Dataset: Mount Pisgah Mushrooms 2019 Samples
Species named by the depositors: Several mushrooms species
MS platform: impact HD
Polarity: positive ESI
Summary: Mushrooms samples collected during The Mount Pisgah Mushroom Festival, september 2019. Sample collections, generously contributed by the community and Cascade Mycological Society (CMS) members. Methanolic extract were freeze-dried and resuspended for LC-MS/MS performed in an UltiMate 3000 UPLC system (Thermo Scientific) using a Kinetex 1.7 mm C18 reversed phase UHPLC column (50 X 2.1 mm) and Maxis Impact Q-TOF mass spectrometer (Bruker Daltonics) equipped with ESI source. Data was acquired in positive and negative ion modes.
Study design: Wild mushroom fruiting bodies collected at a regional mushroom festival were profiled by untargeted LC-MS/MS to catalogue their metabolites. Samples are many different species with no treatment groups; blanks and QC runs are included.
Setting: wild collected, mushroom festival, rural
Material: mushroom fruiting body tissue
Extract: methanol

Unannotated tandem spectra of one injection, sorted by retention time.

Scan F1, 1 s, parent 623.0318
623.0326 → 100
540.0039 → 82
477.9854 → 33
558.0162 → 24
393.9635 → 22
475.9904 → 19
455.9830 → 17
415.9675 → 13
413.9712 → 12
331.9435 → 10
541.0071 → 9
351.9545 → 7
289.9315 → 6
457.9807 → 6
353.9449 → 4
290.9154 → 4
373.9597 → 4

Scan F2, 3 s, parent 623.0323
623.0328 → 100
540.0040 → 82
477.9841 → 28
558.0137 → 23
393.9633 → 17
475.9904 → 16
455.9822 → 14
413.9708 → 10
541.0060 → 10
415.9654 → 9
331.9435 → 6
351.9519 → 6
457.9803 → 4
289.9312 → 4

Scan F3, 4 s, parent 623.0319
623.0313 → 100
540.0031 → 87
477.9849 → 32
558.0148 → 27
475.9892 → 20
393.9636 → 18
455.9835 → 16
415.9665 → 11
541.0073 → 10
413.9704 → 9
331.9432 → 7
351.9490 → 6
457.9811 → 5
478.9836 → 4
290.9174 → 4

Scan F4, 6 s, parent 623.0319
623.0319 → 100
540.0043 → 81
477.9854 → 31
558.0164 → 26
393.9625 → 15
475.9893 → 15
455.9829 → 15
413.9701 → 11
541.0048 → 11
415.9654 → 10
331.9463 → 7
351.9521 → 6
289.9312 → 5
353.9468 → 4

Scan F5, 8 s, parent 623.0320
623.0320 → 100
540.0035 → 78
477.9843 → 30
558.0146 → 26
475.9893 → 17
393.9637 → 17
455.9829 → 16
541.0063 → 10
413.9713 → 10
415.9682 → 9
331.9448 → 8
351.9510 → 5
289.9299 → 5
457.9768 → 4
373.9557 → 4
353.9484 → 4
269.9243 → 4

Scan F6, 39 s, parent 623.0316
623.0313 → 100
540.0036 → 78
477.9854 → 30
558.0167 → 24
475.9897 → 15
393.9632 → 15
455.9822 → 12
413.9709 → 10
415.9654 → 10
541.0059 → 9
331.9428 → 7
351.9521 → 5
457.9767 → 4
289.9316 → 4

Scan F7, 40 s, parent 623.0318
623.0313 → 100
540.0031 → 83
477.9848 → 32
558.0146 → 30
455.9835 → 16
393.9638 → 15
475.9890 → 12
415.9662 → 9
541.0056 → 9
413.9703 → 9
331.9451 → 7
351.9499 → 5
457.9777 → 5
353.9478 → 4

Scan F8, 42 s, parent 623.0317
623.0316 → 100
540.0029 → 79
477.9865 → 29
558.0135 → 27
475.9901 → 16
393.9615 → 14
455.9825 → 12
415.9661 → 11
541.0067 → 11
413.9712 → 9
331.9435 → 6
457.9779 → 5
351.9506 → 4
291.9267 → 4
478.9838 → 4

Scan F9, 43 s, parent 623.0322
623.0314 → 100
540.0032 → 81
477.9854 → 31
558.0139 → 27
393.9632 → 17
475.9894 → 16
455.9815 → 16
415.9663 → 11
541.0074 → 10
331.9439 → 9
413.9714 → 9
351.9504 → 8
457.9785 → 6
290.9154 → 5
289.9323 → 4

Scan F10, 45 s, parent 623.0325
623.0320 → 100
540.0042 → 79
477.9846 → 31
558.0153 → 25
475.9899 → 17
393.9626 → 16
455.9830 → 14
413.9711 → 10
415.9660 → 10
541.0086 → 8
331.9451 → 7
351.9544 → 6
457.9781 → 5
289.9309 → 5
353.9484 → 4
287.9354 → 4
373.9550 → 4

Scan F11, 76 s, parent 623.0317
623.0323 → 100
540.0048 → 80
558.0146 → 29
477.9854 → 27
393.9641 → 16
475.9890 → 15
455.9813 → 13
413.9702 → 9
415.9644 → 9
541.0071 → 8
331.9418 → 8
351.9514 → 6
289.9302 → 5
478.9813 → 5
457.9775 → 5
353.9481 → 4

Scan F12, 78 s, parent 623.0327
623.0318 → 100
540.0040 → 86
477.9859 → 30
558.0157 → 27
455.9834 → 17
393.9644 → 17
475.9902 → 16
413.9717 → 13
541.0092 → 11
415.9668 → 11
331.9435 → 8
351.9499 → 7
269.9233 → 5
289.9314 → 5
457.9793 → 4

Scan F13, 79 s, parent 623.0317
623.0323 → 100
540.0045 → 77
477.9839 → 30
558.0150 → 23
475.9889 → 15
455.9821 → 14
393.9637 → 14
413.9707 → 11
541.0074 → 9
415.9652 → 9
331.9438 → 9
457.9760 → 6
351.9497 → 5
289.9308 → 4

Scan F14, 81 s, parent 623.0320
623.0311 → 100
540.0043 → 79
477.9862 → 31
558.0153 → 24
475.9876 → 15
393.9638 → 14
455.9819 → 14
415.9651 → 9
331.9435 → 9
413.9684 → 8
541.0068 → 7
351.9502 → 6
353.9439 → 5
289.9319 → 4
457.9822 → 4

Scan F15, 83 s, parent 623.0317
623.0316 → 100
540.0038 → 78
477.9851 → 30
558.0150 → 25
393.9622 → 16
455.9821 → 15
475.9899 → 15
415.9652 → 11
413.9703 → 11
541.0070 → 10
331.9440 → 8
351.9530 → 7
457.9789 → 6
289.9309 → 5
478.9811 → 4
395.9579 → 4

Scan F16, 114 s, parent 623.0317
623.0317 → 100
540.0040 → 77
477.9857 → 26
558.0139 → 24
393.9643 → 19
475.9906 → 17
455.9828 → 15
413.9713 → 11
415.9680 → 10
541.0088 → 8
331.9444 → 7
351.9521 → 7
478.9840 → 5
289.9316 → 4
333.9415 → 4
373.9584 → 4
291.9251 → 4

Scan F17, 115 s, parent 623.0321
623.0317 → 100
540.0038 → 78
477.9856 → 29
558.0146 → 25
475.9881 → 17
393.9643 → 15
455.9830 → 14
413.9696 → 10
415.9658 → 9
331.9428 → 8
541.0078 → 8
351.9507 → 6
457.9789 → 5
289.9295 → 5
395.9586 → 4

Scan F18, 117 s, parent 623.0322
623.0318 → 100
540.0042 → 92
477.9855 → 30
558.0156 → 25
475.9890 → 20
393.9648 → 16
455.9818 → 15
415.9664 → 10
413.9708 → 9
541.0071 → 9
331.9448 → 8
351.9510 → 6
457.9799 → 5

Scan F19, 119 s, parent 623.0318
623.0318 → 100
540.0037 → 75
477.9853 → 29
558.0155 → 25
393.9648 → 18
475.9903 → 16
455.9824 → 13
415.9651 → 11
413.9691 → 9
541.0071 → 7
331.9444 → 7
351.9491 → 6
457.9769 → 5
478.9828 → 4

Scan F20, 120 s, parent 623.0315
623.0320 → 100
540.0042 → 82
477.9840 → 28
558.0153 → 23
393.9642 → 17
475.9886 → 16
455.9831 → 13
331.9434 → 10
413.9699 → 10
415.9647 → 9
541.0081 → 9
351.9514 → 7
289.9300 → 4
291.9264 → 4
395.9605 → 4
457.9816 → 4
559.0231 → 4

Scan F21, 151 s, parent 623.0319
623.0316 → 100
540.0048 → 81
477.9848 → 32
558.0165 → 25
393.9629 → 16
475.9900 → 16
455.9827 → 14
413.9701 → 12
415.9668 → 11
541.0075 → 9
331.9442 → 9
351.9501 → 8
457.9795 → 6
289.9309 → 5
395.9600 → 4

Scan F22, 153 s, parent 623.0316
623.0323 → 100
540.0042 → 82
477.9856 → 32
558.0158 → 25
475.9902 → 17
393.9641 → 16
455.9816 → 15
413.9704 → 10
415.9655 → 10
541.0055 → 10
331.9422 → 8
351.9498 → 8
289.9320 → 7
457.9782 → 5
395.9566 → 4
269.9224 → 4

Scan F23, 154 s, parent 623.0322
623.0317 → 100
540.0042 → 77
477.9859 → 29
558.0143 → 26
393.9645 → 21
455.9822 → 15
475.9898 → 13
415.9677 → 10
413.9693 → 9
541.0062 → 8
351.9506 → 8
331.9439 → 7
289.9309 → 5
457.9802 → 4
478.9822 → 4

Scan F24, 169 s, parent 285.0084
108.0172 → 100
155.9892 → 89
92.0204 → 88
129.9923 → 13
93.0244 → 5
109.0178 → 5
156.9921 → 4
110.0327 → 4
120.0303 → 4
157.9845 → 4
65.0057 → 3
131.9893 → 3
107.0596 → 2
182.9370 → 2
283.1419 → 2
285.0106 → 2
166.9997 → 2

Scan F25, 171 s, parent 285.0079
92.0205 → 100
108.0172 → 97
155.9890 → 69
129.9930 → 11
65.0059 → 10
156.9886 → 7
110.0319 → 5
109.0198 → 5
131.9891 → 5
80.0186 → 4
84.9283 → 4
111.0521 → 4

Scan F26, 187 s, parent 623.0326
623.0312 → 100
540.0040 → 77
477.9842 → 32
558.0150 → 28
393.9631 → 17
475.9906 → 15
455.9833 → 15
415.9647 → 11
413.9713 → 10
541.0049 → 9
331.9456 → 8
351.9507 → 5
289.9323 → 4
457.9792 → 4

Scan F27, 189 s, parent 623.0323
623.0316 → 100
540.0032 → 77
477.9857 → 29
558.0149 → 25
393.9624 → 18
475.9891 → 16
455.9821 → 13
413.9707 → 12
415.9675 → 9
541.0062 → 8
331.9445 → 7
289.9313 → 6
351.9518 → 5
457.9766 → 5
353.9444 → 4

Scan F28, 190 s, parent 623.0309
623.0319 → 100
540.0034 → 76
477.9851 → 29
558.0141 → 26
393.9632 → 19
475.9881 → 16
455.9838 → 14
413.9688 → 11
415.9659 → 10
541.0076 → 10
331.9438 → 7
351.9518 → 6
289.9297 → 5
457.9769 → 5
353.9456 → 4

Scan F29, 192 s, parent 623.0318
623.0319 → 100
540.0040 → 82
477.9849 → 32
558.0155 → 27
393.9640 → 17
475.9881 → 17
455.9837 → 16
413.9718 → 11
415.9674 → 11
331.9443 → 9
541.0045 → 7
351.9523 → 7
457.9790 → 5
269.9229 → 4
289.9323 → 4

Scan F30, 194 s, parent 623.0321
623.0327 → 100
540.0032 → 74
477.9848 → 28
558.0160 → 26
393.9636 → 17
475.9913 → 16
455.9834 → 15
413.9691 → 11
415.9653 → 10
331.9435 → 8
541.0078 → 7
351.9507 → 6
478.9812 → 4
457.9780 → 4
289.9314 → 4

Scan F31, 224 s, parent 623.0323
623.0314 → 100
540.0028 → 85
477.9842 → 39
558.0152 → 29
455.9830 → 20
475.9900 → 20
393.9643 → 16
415.9654 → 13
413.9701 → 11
331.9442 → 9
541.0094 → 7
351.9495 → 6
289.9313 → 6
478.9770 → 5
457.9717 → 4
269.9222 → 4
291.9294 → 4

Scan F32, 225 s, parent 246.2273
246.2274 → 100
228.2156 → 20
88.0465 → 11
106.0583 → 8
102.0639 → 6
202.1970 → 4
229.2196 → 3
70.0327 → 2
107.0633 → 2
184.1878 → 1
244.1880 → 1
85.0753 → 1

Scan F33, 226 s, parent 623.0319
623.0322 → 100
540.0045 → 88
477.9852 → 33
558.0145 → 31
393.9639 → 20
475.9892 → 20
455.9832 → 18
415.9679 → 14
413.9705 → 11
541.0081 → 9
331.9453 → 8
289.9295 → 6
351.9501 → 6
373.9542 → 5
478.9897 → 5
457.9780 → 4

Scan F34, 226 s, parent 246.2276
246.2289 → 100
106.0595 → 33
228.2178 → 17
202.1963 → 12
102.0647 → 9
107.0589 → 6
124.0593 → 6
95.0574 → 6
229.2266 → 6
139.1251 → 5
121.0765 → 5
154.0490 → 5

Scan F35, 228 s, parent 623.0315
623.0318 → 100
540.0038 → 71
558.0153 → 28
477.9853 → 27
475.9900 → 18
393.9637 → 15
455.9817 → 14
413.9703 → 10
331.9421 → 9
541.0060 → 9
415.9657 → 9
351.9493 → 5
457.9823 → 4
478.9846 → 4
395.9594 → 4

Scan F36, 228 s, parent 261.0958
214.2001 → 100
88.0463 → 22
215.2034 → 13
130.9751 → 6
244.2148 → 6
118.0596 → 5
74.0288 → 2
122.0552 → 2
168.9919 → 2
182.9619 → 2
148.9923 → 2
198.9843 → 2

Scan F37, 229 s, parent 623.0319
623.0316 → 100
540.0037 → 95
477.9848 → 35
558.0151 → 29
475.9896 → 21
393.9639 → 21
455.9818 → 16
415.9654 → 14
413.9695 → 12
541.0060 → 11
331.9442 → 10
351.9489 → 6
289.9321 → 6
353.9478 → 5
457.9795 → 5
395.9593 → 5
311.9360 → 5
478.9814 → 4

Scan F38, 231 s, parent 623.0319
623.0311 → 100
540.0037 → 80
477.9859 → 33
558.0157 → 31
475.9889 → 17
455.9809 → 16
393.9635 → 15
541.0076 → 12
413.9710 → 11
415.9677 → 10
331.9432 → 8
289.9322 → 6
351.9512 → 5
457.9823 → 5
395.9616 → 4
290.9147 → 4

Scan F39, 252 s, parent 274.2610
274.2608 → 100
256.2489 → 18
88.0464 → 10
106.0589 → 9
102.0633 → 4
230.2314 → 4
70.0335 → 3
257.2519 → 2
212.2200 → 2
71.0527 → 1
107.0627 → 1
85.0717 → 1

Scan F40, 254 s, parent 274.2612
274.2608 → 100
256.2482 → 18
106.0601 → 13
88.0465 → 8
102.0631 → 5
70.0329 → 4
230.2296 → 4
257.2528 → 2
107.0622 → 1
105.0393 → 1
212.2173 → 1
130.9756 → 1

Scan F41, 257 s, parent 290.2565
242.2324 → 100
290.2573 → 28
88.0461 → 26
116.0440 → 16
102.0285 → 11
272.2460 → 9
288.2424 → 8
118.0588 → 7
89.0481 → 6
117.0511 → 5
123.0893 → 5
81.0373 → 5
107.0592 → 5

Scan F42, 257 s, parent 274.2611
254.2330 → 100
274.2599 → 34
100.0479 → 24
272.2453 → 19
255.2365 → 15
106.0594 → 9
256.2491 → 7
101.0518 → 4
235.1540 → 3
159.0948 → 3
102.0639 → 2
231.2373 → 2
163.0159 → 2
83.0216 → 2
179.0866 → 2

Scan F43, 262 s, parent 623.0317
623.0320 → 100
540.0030 → 80
477.9852 → 30
558.0151 → 27
475.9919 → 18
393.9638 → 16
455.9819 → 15
415.9653 → 13
413.9704 → 11
331.9445 → 11
541.0095 → 9
351.9517 → 7
457.9839 → 5
289.9305 → 5

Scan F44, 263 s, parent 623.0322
623.0313 → 100
540.0031 → 87
477.9832 → 33
558.0157 → 27
393.9636 → 20
475.9895 → 15
455.9828 → 14
415.9649 → 12
413.9721 → 11
541.0052 → 10
331.9433 → 9
351.9520 → 6
457.9786 → 5
289.9318 → 5
353.9467 → 4

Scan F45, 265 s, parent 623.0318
623.0314 → 100
540.0035 → 86
477.9840 → 34
558.0157 → 27
455.9828 → 17
393.9643 → 17
475.9897 → 17
415.9664 → 12
413.9718 → 9
541.0044 → 9
331.9440 → 7
351.9489 → 7
289.9315 → 5
457.9773 → 5
269.9231 → 4
287.9352 → 4
395.9570 → 4

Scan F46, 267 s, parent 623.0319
623.0315 → 100
540.0033 → 79
477.9837 → 31
558.0147 → 27
393.9644 → 19
455.9812 → 16
475.9894 → 15
415.9671 → 10
413.9694 → 10
331.9445 → 9
541.0085 → 8
351.9532 → 6
457.9789 → 5
289.9307 → 5
353.9456 → 5
395.9597 → 4

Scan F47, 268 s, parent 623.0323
623.0323 → 100
540.0037 → 79
477.9847 → 32
558.0138 → 23
393.9637 → 17
475.9878 → 16
455.9807 → 14
413.9702 → 12
331.9437 → 9
415.9671 → 9
541.0073 → 6
351.9507 → 5
457.9767 → 5
289.9320 → 4
269.9229 → 4
478.9832 → 4
290.9159 → 4
353.9426 → 4

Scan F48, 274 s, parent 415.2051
119.0596 → 100
135.0562 → 19
107.0588 → 12
120.0625 → 10
91.0257 → 4
133.0444 → 2
111.0190 → 2
129.0315 → 2
117.0448 → 2
104.0350 → 2
105.0419 → 1
136.0622 → 1
69.0001 → 1

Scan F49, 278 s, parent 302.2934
302.2932 → 100
284.2810 → 12
88.0465 → 7
102.0639 → 6
285.2857 → 5
106.0568 → 5
258.2644 → 4
70.0330 → 2
144.0197 → 2

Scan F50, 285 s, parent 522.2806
337.2638 → 100
338.2678 → 32
88.0109 → 20
263.2219 → 20
98.9572 → 17
173.0005 → 17
350.2603 → 15
154.9860 → 8
95.0567 → 7
351.2646 → 6
109.0750 → 6
107.0573 → 5
81.0400 → 5
339.2671 → 5
105.0483 → 4
245.2078 → 4
519.3477 → 4
135.0928 → 4

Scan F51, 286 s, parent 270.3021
270.3027 → 100
186.2020 → 33
187.2052 → 6
226.2417 → 2
102.1002 → 2
184.1864 → 2

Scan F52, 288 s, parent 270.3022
270.3024 → 100
186.2019 → 29
102.1006 → 9
184.1878 → 8
226.2359 → 5
149.0492 → 4
88.0440 → 3

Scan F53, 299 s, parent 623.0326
623.0318 → 100
540.0039 → 83
477.9860 → 33
558.0133 → 27
455.9828 → 21
393.9635 → 17
475.9913 → 17
415.9669 → 13
541.0050 → 10
413.9712 → 10
331.9446 → 9
351.9498 → 7
457.9775 → 6
289.9313 → 6
395.9589 → 4
353.9461 → 4

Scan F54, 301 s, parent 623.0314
623.0325 → 100
540.0037 → 90
477.9848 → 42
558.0143 → 27
475.9894 → 21
455.9826 → 19
393.9636 → 17
413.9716 → 13
415.9660 → 12
541.0056 → 12
331.9436 → 11
351.9496 → 7
290.9169 → 6
289.9306 → 5
457.9816 → 5
329.9498 → 4
395.9611 → 4

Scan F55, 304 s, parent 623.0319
623.0314 → 100
540.0043 → 81
477.9857 → 34
558.0155 → 26
475.9894 → 21
455.9820 → 19
393.9641 → 15
415.9671 → 13
413.9703 → 13
541.0063 → 11
331.9449 → 11
351.9501 → 6
289.9301 → 5
290.9151 → 5
329.9457 → 4
269.9263 → 4
457.9791 → 4

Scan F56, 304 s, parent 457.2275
457.2270 → 100
337.2657 → 62
194.9848 → 38
377.2560 → 19
120.9416 → 16
338.2679 → 15
378.2671 → 13
439.2154 → 13
359.2464 → 9
95.0568 → 8
176.9706 → 6
121.0744 → 5
131.0584 → 5

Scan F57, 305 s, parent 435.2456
337.2621 → 100
154.9882 → 76
98.9560 → 60
338.2685 → 27
263.2261 → 26
95.0579 → 23
109.0740 → 19
107.0580 → 16
173.0009 → 15
245.2121 → 15
121.0746 → 14
135.0922 → 13
123.0908 → 12
105.0429 → 12
97.0376 → 11
161.1110 → 11
133.0765 → 9
175.1293 → 9

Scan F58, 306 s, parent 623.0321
623.0315 → 100
540.0049 → 87
477.9848 → 30
558.0148 → 27
393.9643 → 20
475.9897 → 17
455.9840 → 14
413.9707 → 12
541.0072 → 10
415.9662 → 10
331.9454 → 9
351.9513 → 7
289.9319 → 6
290.9170 → 5
333.9382 → 5
457.9795 → 5
353.9461 → 5
395.9594 → 5

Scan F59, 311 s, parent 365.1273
365.1257 → 100
105.0055 → 7
243.0837 → 6
337.1950 → 2

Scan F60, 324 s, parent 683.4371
683.4380 → 100
622.0330 → 9
184.0526 → 8
